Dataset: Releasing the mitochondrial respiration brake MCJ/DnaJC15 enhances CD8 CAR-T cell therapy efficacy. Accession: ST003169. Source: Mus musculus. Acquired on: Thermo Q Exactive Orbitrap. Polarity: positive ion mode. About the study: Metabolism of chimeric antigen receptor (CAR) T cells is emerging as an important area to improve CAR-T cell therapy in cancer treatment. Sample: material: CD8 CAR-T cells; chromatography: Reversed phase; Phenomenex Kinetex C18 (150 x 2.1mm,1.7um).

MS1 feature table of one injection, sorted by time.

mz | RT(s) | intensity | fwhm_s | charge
670.947 | 151 | 8.3e4 | 5 | 2
470.834 | 151 | 6.3e4 | 2 | -
564.895 | 151 | 5.8e4 | 2 | 2
735.512 | 151 | 5.7e4 | 4 | -
403.361 | 152 | 2.7e5 | 5 | 1
542.881 | 152 | 1.0e5 | 2 | 2
695.413 | 152 | 7.1e4 | 2 | -
526.432 | 152 | 5.6e4 | 2 | -
486.379 | 152 | 5.4e4 | 2 | -
531.860 | 152 | 8.2e5 | 2 | 2
459.329 | 152 | 3.5e5 | 2 | 1
414.321 | 152 | 2.0e5 | 3 | 1
112.087 | 152 | 2.0e5 | 3 | -
543.398 | 152 | 1.7e5 | 3 | 2
648.933 | 152 | 1.3e5 | 4 | 2
762.544 | 152 | 1.1e5 | 25 | -
419.277 | 152 | 9.3e4 | 3 | -
482.405 | 152 | 8.3e4 | 3 | -
90.008 | 152 | 6.9e4 | 5 | -
448.319 | 152 | 5.6e4 | 2 | -
646.456 | 152 | 4.3e5 | 5 | 2
668.971 | 152 | 2.5e5 | 5 | -
625.446 | 152 | 1.4e5 | 5 | -
132.077 | 152 | 1.1e5 | 24 | -
520.869 | 152 | 9.1e4 | 3 | 2
370.295 | 152 | 8.2e4 | 3 | -
587.926 | 152 | 6.6e4 | 2 | -
692.960 | 152 | 5.9e4 | 5 | 2
509.847 | 153 | 9.2e5 | 2 | 2
415.303 | 153 | 3.9e5 | 3 | 1
521.385 | 153 | 1.7e5 | 2 | 2
438.379 | 153 | 1.1e5 | 2 | -
393.321 | 153 | 9.0e4 | 2 | -
746.528 | 153 | 5.5e4 | 2 | -
97.515 | 153 | 5.5e4 | 6 | -
764.522 | 153 | 5.2e4 | 30 | -
124.087 | 153 | 4.6e5 | 3 | -
349.295 | 153 | 2.3e5 | 3 | 1
140.082 | 153 | 1.8e5 | 3 | -
498.856 | 153 | 1.4e5 | 2 | 2
